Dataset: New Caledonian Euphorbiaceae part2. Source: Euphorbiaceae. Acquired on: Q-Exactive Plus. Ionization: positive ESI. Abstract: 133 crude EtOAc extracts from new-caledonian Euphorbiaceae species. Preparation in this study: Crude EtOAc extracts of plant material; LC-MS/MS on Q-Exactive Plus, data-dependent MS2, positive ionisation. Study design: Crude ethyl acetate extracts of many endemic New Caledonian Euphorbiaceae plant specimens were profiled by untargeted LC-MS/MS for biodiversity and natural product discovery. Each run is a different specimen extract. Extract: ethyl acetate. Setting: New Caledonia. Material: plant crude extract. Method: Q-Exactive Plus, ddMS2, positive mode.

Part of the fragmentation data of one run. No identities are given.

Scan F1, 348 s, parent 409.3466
<moz>55.0549 64.0024 69.0704 81.0704 83.0861 93.0702 95.0858 97.1016 105.0703 107.0858 109.1013 119.0853 121.1013 123.1169 133.1011 135.1167 137.1321 145.1009 147.1164 149.1323 159.1165 161.1326 163.1113 163.1479 173.1325 175.1481 177.1637 187.1478 189.1636 191.1789 201.1631 203.1793 204.1824 205.1587 219.1738 409.3457</moz>
<I>4.4 37.7 11.4 27.7 8.6 20.9 71.6 5.5 19.1 54.4 46.0 20.5 49.2 16.1 32.2 19.8 3.7 13.6 30.2 58.2 13.6 21.8 15.3 42.1 3.8 42.6 75.0 25.8 26.2 13.1 12.9 100.0 4.2 64.6 4.0 4.3</I>

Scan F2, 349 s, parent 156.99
<moz>74.9380 78.9975 92.9484 97.0079 106.9921 115.9641 116.9726 125.0025 133.9745</moz>
<I>32.8 3.2 9.7 6.5 18.1 100.0 2.0 20.2 17.9</I>

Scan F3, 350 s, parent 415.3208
<moz>69.0704 81.0704 83.0860 93.0702 95.0859 101.0601 105.0701 107.0857 109.1015 119.0856 121.1012 123.1166 125.0962 133.1011 135.1170 137.1325 139.0755 139.1117 145.1011 147.1169 149.1323 151.1121 159.1169 161.1322 163.1481 167.1064 173.1327 175.1116 175.1481 185.1170 189.1638 191.1789 193.1224 201.1640 203.1793 397.3090</moz>
<I>31.1 44.2 25.3 31.1 89.0 26.5 23.4 74.8 90.8 57.2 89.1 38.6 85.9 100.0 70.2 35.5 23.6 34.4 22.7 76.5 43.8 23.6 35.4 36.7 33.1 50.2 29.2 23.4 50.4 33.7 36.1 57.4 27.5 34.8 32.5 30.3</I>

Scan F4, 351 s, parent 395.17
<moz>65.0123 98.0968 182.1537 294.0900 311.1169 312.1201 395.1752</moz>
<I>3.2 100.0 16.6 2.8 50.1 2.6 2.6</I>

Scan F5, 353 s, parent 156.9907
<moz>74.9381 78.9975 92.9485 97.0080 106.9922 115.9642 116.9727 125.0026 133.9746</moz>
<I>32.3 2.8 11.1 6.2 14.7 100.0 2.2 18.3 17.2</I>

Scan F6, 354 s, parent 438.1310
<moz>63.9899 189.1636 364.0938 393.0563 408.0824 409.0879 423.1070 424.1104 438.1302</moz>
<I>3.3 2.8 13.2 5.7 27.4 3.5 100.0 12.5 3.8</I>

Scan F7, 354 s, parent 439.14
<moz>334.0834 349.0674 364.0938 365.0627 365.1010 379.0815 393.0588 393.1036 394.0627 394.1044 408.0797 409.0869 423.1068 424.1105 425.1118</moz>
<I>2.8 3.2 13.4 2.1 6.7 3.2 6.3 8.5 2.6 2.5 31.2 15.6 100.0 52.7 4.7</I>

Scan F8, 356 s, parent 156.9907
<moz>74.9380 78.9975 92.9485 97.0079 106.9922 115.9642 116.9727 125.0026 133.9746</moz>
<I>32.3 3.1 10.3 5.6 14.5 100.0 2.2 15.8 18.4</I>

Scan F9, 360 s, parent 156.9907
<moz>74.9381 78.9975 92.9485 97.0079 106.9922 115.9642 116.9726 125.0026 133.9746</moz>
<I>32.6 3.1 10.4 5.1 13.8 100.0 2.4 16.6 17.7</I>

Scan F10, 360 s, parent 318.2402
<moz>63.8827 68.0666 80.0147 131.8485 147.0808 174.0630 175.0750 199.1319 268.2053 318.2403</moz>
<I>100.0 6.7 5.7 5.7 10.8 6.2 6.6 8.3 6.5 92.7</I>

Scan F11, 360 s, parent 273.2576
<moz>55.0549 57.0706 58.0658 62.0607 67.0548 69.0704 79.0544 81.0704 83.0859 93.0701 95.0861 97.1014 104.0709 105.0699 107.0856 109.1013 111.1172 119.0854 121.1015 123.1168 133.1010 135.1167 147.1169 149.1324 161.1327 163.1481 164.1517 177.1637 189.1635 191.1792 192.1332 197.7643 203.1787 217.1942 218.8673 273.2578</moz>
<I>3.9 8.0 4.2 5.4 2.6 27.8 2.1 21.0 5.0 8.8 17.0 8.8 4.3 3.3 18.5 21.7 2.5 2.3 18.2 10.8 4.6 12.2 5.1 32.0 4.7 100.0 4.0 4.3 3.8 11.0 2.4 2.3 3.7 4.7 4.2 15.2</I>

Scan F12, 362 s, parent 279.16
<moz>57.0706 61.0112 67.0547 69.0704 79.0546 81.0704 93.0702 95.0858 107.0861 109.1015 121.1015 135.1169 149.0233 150.0268</moz>
<I>23.7 4.0 11.9 3.3 2.1 16.8 4.3 16.2 3.6 9.0 2.1 5.3 100.0 3.3</I>

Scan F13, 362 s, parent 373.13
<moz>57.0705 60.0451 71.0861 74.0606 95.0859 116.0707 116.1071 139.0389 163.0388 163.0753 205.0858 282.2792 283.2627 284.2663</moz>
<I>3.3 10.2 2.7 2.2 2.4 2.3 3.6 7.1 8.4 6.6 31.5 2.8 100.0 20.9</I>

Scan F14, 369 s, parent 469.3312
<moz>95.0859 105.0702 107.0858 109.1017 119.0855 121.1013 133.1012 135.1168 147.1171 149.1325 161.1323 163.1482 173.1326 175.1482 177.1274 187.1482 189.1636 190.1667 191.1432 199.1483 205.1580 207.1743 215.1424 217.1587 218.1621 227.1793 233.1536 234.1568 235.1693 271.2058 405.3152 406.3174 423.3261 424.3296 451.3224 469.3309</moz>
<I>76.7 14.3 17.8 18.7 27.5 24.3 18.2 11.9 18.3 13.5 16.3 15.7 18.0 42.6 12.3 29.8 100.0 22.8 18.1 14.5 24.5 13.0 20.0 59.4 14.5 13.8 40.1 11.6 15.9 23.9 20.8 12.7 97.0 66.0 17.9 63.8</I>

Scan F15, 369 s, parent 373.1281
<moz>109.0650 135.0440 139.0388 163.0388 163.0752 165.0546 177.0547 181.0499 187.0757 195.0653 205.0858 206.0894 283.2627 284.2668</moz>
<I>2.4 5.2 22.2 28.9 22.8 5.8 2.4 4.3 6.2 3.7 100.0 4.7 24.4 3.8</I>

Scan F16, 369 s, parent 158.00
<moz>55.9351 57.0706 74.9381 75.9360 76.9335 78.9976 92.9485 94.9440 95.0495 97.0080 102.0917 106.9923 115.9643 116.9617 116.9668 117.9597 125.0027 128.9509 130.0081 133.9747 135.9456 135.9701 148.0182</moz>
<I>3.9 2.4 39.0 2.1 13.5 13.6 11.7 4.3 2.4 29.2 9.0 74.9 100.0 3.1 2.5 38.4 81.7 5.5 2.1 15.6 2.5 6.9 2.3</I>

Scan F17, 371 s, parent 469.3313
<moz>81.0704 93.0703 95.0858 107.0855 109.1015 119.0859 121.1012 123.1169 133.1012 135.1170 145.1009 149.0968 159.1169 161.1322 173.1322 175.1481 177.1275 185.1332 187.1480 189.1273 189.1636 203.1438 205.1583 217.1590 229.1584 231.1377 233.1531 299.2013 341.2457 405.3157 415.2982 423.3254 433.3100 451.3212 452.3241 469.3270</moz>
<I>9.3 5.6 30.6 10.0 21.4 8.4 20.1 6.9 22.6 7.7 18.0 6.6 8.0 6.5 6.8 6.8 5.8 6.9 9.7 5.7 9.2 8.9 17.6 6.0 7.0 7.7 19.1 6.0 6.3 6.2 7.3 21.6 28.4 100.0 22.6 24.9</I>

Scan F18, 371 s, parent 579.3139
<moz>56.0291 109.1011 148.1569 182.1066 302.2107 359.3425 579.3141</moz>
<I>3.6 4.0 3.8 3.8 4.3 4.3 100.0</I>

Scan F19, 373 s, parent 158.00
<moz>55.9351 57.0706 74.9380 76.9335 78.9975 92.9485 94.9440 95.0497 97.0079 102.0916 106.9922 115.9642 116.9604 116.9675 117.9596 125.0026 128.9507 133.9746 135.9454 135.9700</moz>
<I>3.4 2.5 38.3 11.9 11.1 11.8 4.1 2.4 21.9 10.5 60.2 100.0 4.0 2.1 38.3 68.1 4.0 18.2 2.1 6.7</I>

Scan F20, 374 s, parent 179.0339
<moz>63.9956 84.9379 96.9379 102.9485 114.9484 119.0493 123.0442 126.9723 128.9509 132.9585 134.9558 137.9639 140.9509 141.9591 142.9666 150.9511 155.9745 177.0181 179.0337</moz>
<I>2.6 1.7 2.3 2.0 1.5 1.2 0.6 1.8 0.7 1.1 1.4 1.5 1.5 1.1 1.5 0.9 7.9 23.0 100.0</I>

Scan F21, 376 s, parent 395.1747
<moz>64.0031 96.0812 98.0967 99.1001 182.1539 311.1168 312.1201 395.1744</moz>
<I>9.5 2.3 100.0 3.0 16.8 52.8 3.2 2.9</I>

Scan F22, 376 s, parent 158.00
<moz>55.9351 57.0706 74.9380 76.9335 78.9975 92.9484 94.9438 95.0496 97.0079 102.0917 106.9922 115.9642 116.9605 116.9676 117.9596 125.0026 128.9507 133.9746 135.9457 135.9701</moz>
<I>3.6 2.7 40.4 13.0 10.5 12.0 4.8 2.3 20.2 9.9 58.4 100.0 4.0 2.2 39.9 62.6 4.4 18.7 2.3 7.3</I>

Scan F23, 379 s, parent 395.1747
<moz>57.0705 81.0702 96.0811 98.0967 133.1009 159.1165 182.1539 311.1167 312.1185 395.1728</moz>
<I>2.7 2.5 2.7 100.0 2.1 2.5 15.3 51.7 3.4 2.9</I>

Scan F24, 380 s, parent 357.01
<moz>115.9640 268.9938 312.9849 313.9919 320.0442 321.0465 322.0419 324.9849 340.9927 341.9869 342.9917 357.0104</moz>
<I>0.6 0.9 0.7 4.8 1.1 0.5 1.0 0.6 1.3 10.4 0.7 100.0</I>

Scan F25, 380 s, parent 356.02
<moz>266.9971 291.0408 302.0340 305.0210 310.9854 311.9947 312.9998 313.9918 320.0441 321.0492 322.0421 322.9881 339.9897 340.9927 341.9867 356.0164</moz>
<I>1.9 3.3 3.3 1.7 2.3 16.7 3.4 6.0 8.0 3.0 1.6 2.0 34.0 9.7 14.6 100.0</I>

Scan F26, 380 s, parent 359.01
<moz>269.9977 293.0403 304.0307 313.9894 314.9966 315.9892 322.0418 323.0450 342.9903 343.9849 359.0082</moz>
<I>0.6 0.7 0.7 0.8 2.3 4.5 2.5 1.0 4.6 10.0 100.0</I>

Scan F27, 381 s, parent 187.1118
<moz>55.9351 63.8852 63.8889 79.0548 83.0860 88.0220 105.0702 105.9351 116.9515 117.0701 117.9599 118.9677 119.9753 121.0646 128.9507 131.0857 134.9623 135.9452 141.0697 142.9501 144.0934 145.0648 145.1013 146.0723 154.0777 158.0727 159.0805 159.1169 160.0838 163.9405 165.0070 169.1011 171.0791 172.0883 173.0913 187.1118</moz>
<I>2.7 8.7 1.5 4.3 2.9 10.3 0.9 1.2 4.6 1.0 3.6 5.1 11.0 1.0 2.8 14.3 3.2 1.0 3.4 0.9 3.1 8.5 3.9 2.5 1.2 26.0 40.6 14.3 2.8 1.2 1.0 7.5 1.1 34.1 1.4 100.0</I>

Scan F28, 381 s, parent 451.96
<moz>64.0922 89.0603 95.0859 109.1015 121.1012 181.0002 197.0594 225.0547 233.1535 261.0310 288.0182 289.0256 290.0323 298.9843 300.9998 317.0206 318.0286 328.9947 334.9619 348.9386 362.9562 363.9588 366.9505 378.9513 380.9240 392.9677 395.9106 410.9295 411.9412 427.9463 428.9419 429.9446 442.9228 443.9232 446.9540 447.9557</moz>
<I>19.5 3.3 5.4 2.8 2.7 3.0 10.6 16.3 5.5 3.0 6.5 25.8 5.2 7.2 5.6 15.1 9.8 2.9 5.9 2.5 26.1 2.6 5.4 3.3 14.8 24.8 7.8 11.1 2.5 2.8 49.9 8.9 69.7 5.2 100.0 9.0</I>

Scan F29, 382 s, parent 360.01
<moz>270.9914 293.0391 304.0309 307.0185 314.9816 315.9895 316.9927 321.0348 322.0413 323.0455 326.9830 343.9845 344.9875 360.0113</moz>
<I>2.5 2.0 2.3 2.0 2.9 17.5 4.1 1.5 8.0 2.7 1.6 33.9 9.5 100.0</I>

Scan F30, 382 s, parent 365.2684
<moz>55.0548 57.0342 57.0706 67.0549 69.0706 79.0547 81.0704 83.0497 83.0860 91.0547 93.0703 95.0859 97.0651 97.1015 105.0701 107.0859 109.1013 111.0812 117.0704 119.0855 121.1012 123.1171 125.0961 131.0858 133.1013 135.1166 145.1009 147.1171 149.1325 159.1170 161.1327 171.1165 175.1486 185.1328 256.2629 272.2576</moz>
<I>20.9 4.4 6.3 37.2 28.5 59.8 67.8 3.5 14.9 43.6 100.0 61.3 5.9 5.1 21.0 69.0 21.6 3.9 3.5 26.6 52.7 5.2 3.8 11.8 31.1 43.0 16.3 19.3 19.7 13.9 13.8 4.1 6.0 5.3 12.8 3.8</I>

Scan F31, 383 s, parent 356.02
<moz>65.9509 266.9975 291.0414 302.0341 310.9872 311.9945 312.9974 313.9913 320.0435 321.0464 322.0419 322.9867 339.9895 340.9933 341.9868 356.0164</moz>
<I>2.8 1.4 2.5 2.6 1.3 16.5 3.5 5.9 6.9 1.4 1.5 2.2 31.6 9.3 17.2 100.0</I>

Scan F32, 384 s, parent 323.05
<moz>147.1165 280.0319 307.0320 308.0262 323.0497</moz>
<I>0.6 1.8 3.5 10.5 100.0</I>

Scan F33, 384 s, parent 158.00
<moz>55.9351 57.0705 74.9380 76.9334 78.9975 92.9485 94.9439 97.0079 102.0916 106.9922 115.9642 116.9602 116.9666 117.9596 125.0025 128.9507 133.9746 135.9699</moz>
<I>2.6 2.5 36.7 13.5 7.9 11.3 4.2 15.0 9.3 41.9 100.0 3.7 2.6 38.7 48.4 3.0 17.6 7.3</I>

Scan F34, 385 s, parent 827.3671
<moz>69.0341 195.0627 209.0782 211.0939 281.0992 282.1024 295.1145 297.1303 367.1360 368.1416 381.1513 383.1676 453.1733 467.1881 469.2018 539.2084 553.2220 555.2369 639.2613</moz>
<I>11.6 59.8 21.6 2.1 100.0 5.3 40.6 16.3 51.4 4.3 28.3 11.4 18.2 16.6 6.2 4.8 6.2 2.6 2.2</I>

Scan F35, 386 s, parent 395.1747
<moz>57.0705 63.9532 63.9570 96.0812 98.0967 99.1000 182.1536 311.1168 312.1213</moz>
<I>3.5 3.8 6.1 2.2 100.0 2.4 16.4 56.3 4.5</I>

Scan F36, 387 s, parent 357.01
<moz>57.0705 65.9513 107.0859 115.9641 121.1014 291.0410 293.0381 302.0332 304.0313 305.0203 313.9917 320.0435 321.0472 322.0409 340.9933 341.9869 342.9920 357.0104</moz>
<I>0.7 0.7 0.7 1.5 0.7 0.8 0.7 0.8 1.0 0.8 4.6 2.6 1.4 3.0 2.3 14.9 0.7 100.0</I>

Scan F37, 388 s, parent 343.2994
<moz>67.0549 69.0704 81.0704 83.0860 85.0654 93.0702 95.0859 105.0702 107.0857 109.1014 113.0964 119.0857 121.1013 123.1169 133.1011 135.1169 137.1321 145.1011 147.1166 149.1321 159.1169 161.1324 163.1480 173.1324 175.1483 177.1636 187.1480 189.1638 191.1794 201.1632 203.1792 215.1792 217.1938 240.2319 325.2894 343.3003</moz>
<I>13.5 17.3 43.1 11.6 15.6 23.9 100.0 12.0 47.4 77.1 54.8 22.9 59.8 31.2 34.9 43.2 16.8 10.0 22.9 20.4 21.4 29.1 28.8 11.3 24.1 14.9 19.6 28.7 17.5 12.0 14.3 15.2 12.4 33.7 18.3 12.9</I>

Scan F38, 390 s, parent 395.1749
<moz>57.0705 81.0703 89.0598 96.0813 98.0968 99.1002 182.1537 311.1168 312.1190 395.1730</moz>
<I>3.0 2.0 2.2 3.0 100.0 2.4 14.5 46.6 3.0 2.2</I>

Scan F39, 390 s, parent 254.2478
<moz>55.0549 57.0706 67.0548 69.0705 71.0860 72.0815 79.0546 81.0704 83.0860 85.1017 86.0605 93.0704 95.0860 97.0652 97.1016 100.0760 107.0859 109.1015 111.0806 111.1172 114.0915 121.1014 123.1171 125.0963 125.1325 128.1074 135.1168 137.1328 139.1116 142.1227 149.1322 163.1480 212.2373 219.2106 237.2219 254.2475</moz>
<I>36.1 55.4 19.3 83.3 32.1 12.1 8.0 39.4 100.0 13.4 10.8 19.7 38.0 22.1 81.6 29.8 22.7 23.8 24.4 26.3 26.6 29.9 14.1 12.4 3.9 16.2 40.3 7.0 8.3 3.7 23.5 12.5 3.6 21.8 11.3 19.6</I>

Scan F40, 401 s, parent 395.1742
<moz>57.0705 63.9631 81.0703 85.0651 96.0811 98.0967 99.1002 182.1536 294.0901 311.1166 312.1203 395.1734</moz>
<I>3.2 9.0 2.6 2.3 2.3 100.0 2.8 13.5 2.3 52.2 3.0 2.4</I>
